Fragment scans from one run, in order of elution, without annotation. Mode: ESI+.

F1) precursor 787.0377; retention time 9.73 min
+++ (above 50% of base peak): 787.0350 | ++ (10-50%): 117.0898 / 175.1318 / 184.0739 / 186.1234 / 393.2943 / 447.2934 / 563.3783 / 621.4150 / 784.5649

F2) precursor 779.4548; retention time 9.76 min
+++ (above 50% of base peak): 175.1320 / 779.4509 | ++ (10-50%): 117.0887 / 157.1240 / 233.1726 / 291.2136 / 389.2455 / 447.2959 / 505.3312 / 563.3720

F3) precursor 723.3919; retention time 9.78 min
+++ (above 50% of base peak): 723.3929 | ++ (10-50%): 667.3298 | + (below 10%): 184.0706 / 337.1043 / 537.1904 / 555.2051 / 593.2559 / 611.2711 / 668.3293 / 721.4202

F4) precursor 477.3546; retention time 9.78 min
+++ (above 50% of base peak): 477.3524 | + (below 10%): 109.0989 / 131.0746 / 133.1014 / 136.1248 / 139.1096 / 154.1604 / 173.1416 / 198.1361 / 219.1326

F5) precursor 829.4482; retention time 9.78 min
+++ (above 50% of base peak): 829.4477 | ++ (10-50%): 827.6194 | + (below 10%): 184.1184 / 315.0983 / 341.3035 / 413.2705 / 433.2429 / 699.2891 / 827.4926 / 827.5715

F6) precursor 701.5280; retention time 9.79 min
+++ (above 50% of base peak): 315.0337 / 371.0958 / 427.1609 | ++ (10-50%): 175.1314 / 233.1748 / 297.0210 / 339.2891 / 483.2177 / 613.3564 / 621.4155

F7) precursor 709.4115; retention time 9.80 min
+++ (above 50% of base peak): 709.4116 | ++ (10-50%): 653.3527 | + (below 10%): 195.1178 / 297.0238 / 315.0428 / 579.2874 / 654.3417 / 706.4697 / 707.3940 / 707.4958

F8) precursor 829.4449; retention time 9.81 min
+++ (above 50% of base peak): 829.4482 | ++ (10-50%): 407.2039 / 827.6105 | + (below 10%): 184.0751 / 309.0437 / 315.0964 / 365.1349 / 483.3650 / 699.3122 / 827.5480

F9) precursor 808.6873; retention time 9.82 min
+++ (above 50% of base peak): 184.0741 / 283.2634 / 309.2767 | ++ (10-50%): 284.2675 / 291.2113 / 343.1027 / 389.0694 / 625.5105 / 806.5818 / 808.6899

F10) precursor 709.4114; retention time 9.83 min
+++ (above 50% of base peak): 709.4090 | ++ (10-50%): 163.0778 / 227.1239 / 365.1358 / 653.3785 / 706.4965 / 707.3979 / 707.4637 / 707.5116 | + (below 10%): 113.1331

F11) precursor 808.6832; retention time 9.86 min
+++ (above 50% of base peak): 283.2599 | ++ (10-50%): 117.0895 / 175.1443 / 184.0695 / 199.1304 / 284.2617 / 309.2833 / 805.4561 / 805.5695 / 808.6785

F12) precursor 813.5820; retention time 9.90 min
+++ (above 50% of base peak): 175.1314 / 186.1244 / 233.1776 / 349.2600 / 367.2626 / 447.2953 / 810.5840 / 811.5558 / 811.6022 / 813.5740

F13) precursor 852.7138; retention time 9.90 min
+++ (above 50% of base peak): 283.2622 | ++ (10-50%): 177.1116 / 183.2098 / 184.0726 / 284.2654 / 815.5491 / 849.5624 / 852.7029 | + (below 10%): 421.8503 / 849.6933

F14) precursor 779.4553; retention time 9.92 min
+++ (above 50% of base peak): 779.4551 | ++ (10-50%): 175.1309 / 184.0705 | + (below 10%): 117.0900 / 137.1101 / 233.1751 / 467.2988 / 705.3889 / 737.5052 / 777.4624

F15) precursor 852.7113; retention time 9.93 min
+++ (above 50% of base peak): 283.2610 / 284.2643 | ++ (10-50%): 227.1288 / 415.3360 | + (below 10%): 239.2424 / 273.1808 / 535.3878 / 541.3514 / 635.3995 / 782.5676

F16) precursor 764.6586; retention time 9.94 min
+++ (above 50% of base peak): 283.2635 | ++ (10-50%): 87.0441 / 117.0926 / 184.0752 / 203.1234 / 284.2672 / 365.1351 / 761.5782 / 762.5878 | + (below 10%): 233.1706

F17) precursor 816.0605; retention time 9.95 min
+++ (above 50% of base peak): 816.0587 | ++ (10-50%): 175.1338 / 186.1231 / 244.1661 / 273.1859 / 389.2527 / 447.2897 / 621.4212 / 813.0864 / 813.5806

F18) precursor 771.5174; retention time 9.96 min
+++ (above 50% of base peak): 769.6088 / 771.5184 | ++ (10-50%): 117.0926 / 184.0733 / 367.0635 / 423.1459 / 581.3300 / 629.5546 / 769.0530 / 769.5351

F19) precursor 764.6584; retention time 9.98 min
+++ (above 50% of base peak): 283.2610 | ++ (10-50%): 115.0748 / 175.1323 / 184.0761 / 284.2687 / 365.1346 / 761.5292 / 764.6558 | + (below 10%): 221.1395 / 253.1525

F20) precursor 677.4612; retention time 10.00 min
+++ (above 50% of base peak): 365.1329 / 677.4590 | ++ (10-50%): 195.1124 / 337.1054 / 366.1328 / 675.4942 | + (below 10%): 155.1105 / 199.1367 / 489.3488 / 675.4225

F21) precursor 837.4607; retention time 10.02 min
+++ (above 50% of base peak): 837.4570 | ++ (10-50%): 309.2782 / 835.6793 | + (below 10%): 133.0887 / 278.2493 / 834.4579 / 834.6999 / 835.4807 / 835.5256 / 835.6033

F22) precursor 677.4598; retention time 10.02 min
+++ (above 50% of base peak): 365.1346 / 677.4661 | ++ (10-50%): 337.1075 / 366.1409 / 505.3584 / 674.5050 / 675.4594 | + (below 10%): 283.2590 / 338.1071 / 468.3736

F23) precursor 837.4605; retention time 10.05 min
+++ (above 50% of base peak): 837.4553 | ++ (10-50%): 309.2783 / 834.6390 / 834.6940 / 835.4887 | + (below 10%): 310.2749 / 311.2892 / 833.4617 / 833.6176 / 835.6074

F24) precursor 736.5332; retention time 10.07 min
+++ (above 50% of base peak): 736.5333 | ++ (10-50%): 184.0710 / 321.2390 / 483.2668 / 493.3493 / 733.4850 / 733.5372 / 734.4957 | + (below 10%): 236.0967 / 553.4446

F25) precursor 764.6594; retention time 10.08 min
+++ (above 50% of base peak): 283.2618 | ++ (10-50%): 184.0719 / 284.2634 / 764.6587 | + (below 10%): 239.2373 / 260.2395 / 448.3506 / 584.4953 / 588.5375 / 761.5464

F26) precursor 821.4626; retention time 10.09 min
+++ (above 50% of base peak): 821.4639 | + (below 10%): 157.1185 / 183.2107 / 184.0697 / 243.1291 / 275.2168 / 509.4047 / 524.2499 / 747.3839 / 765.4115

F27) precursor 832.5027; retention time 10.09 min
+++ (above 50% of base peak): 309.2784 / 481.2056 / 537.2666 / 639.3373 | ++ (10-50%): 341.0109 / 367.0229 / 369.0059 / 538.2697 / 640.3368 / 641.3386

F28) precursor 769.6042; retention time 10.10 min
+++ (above 50% of base peak): 184.0762 / 243.2086 / 260.2362 / 283.2610 / 424.3785 / 570.5283 / 751.5827 / 767.5237 | ++ (10-50%): 328.3194 / 465.3716

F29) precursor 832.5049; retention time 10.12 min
+++ (above 50% of base peak): 309.2711 / 537.2666 / 639.3298 | ++ (10-50%): 279.0858 / 377.0851 / 379.1364 / 435.1988 / 481.2075 / 538.2675 / 829.6306

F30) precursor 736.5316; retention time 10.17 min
+++ (above 50% of base peak): 736.5327 | ++ (10-50%): 95.0949 / 101.0617 / 184.0735 / 200.1367 / 277.2146 / 307.1013 / 321.2433 / 564.4116 / 733.5126

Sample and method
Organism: Homo sapiens
Acquired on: maXis
Study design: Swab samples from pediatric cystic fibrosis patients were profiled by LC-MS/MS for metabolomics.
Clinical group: pediatric cystic fibrosis
Method: maXis LC-MS/MS
Study: Pediatric CF samples
MassIVE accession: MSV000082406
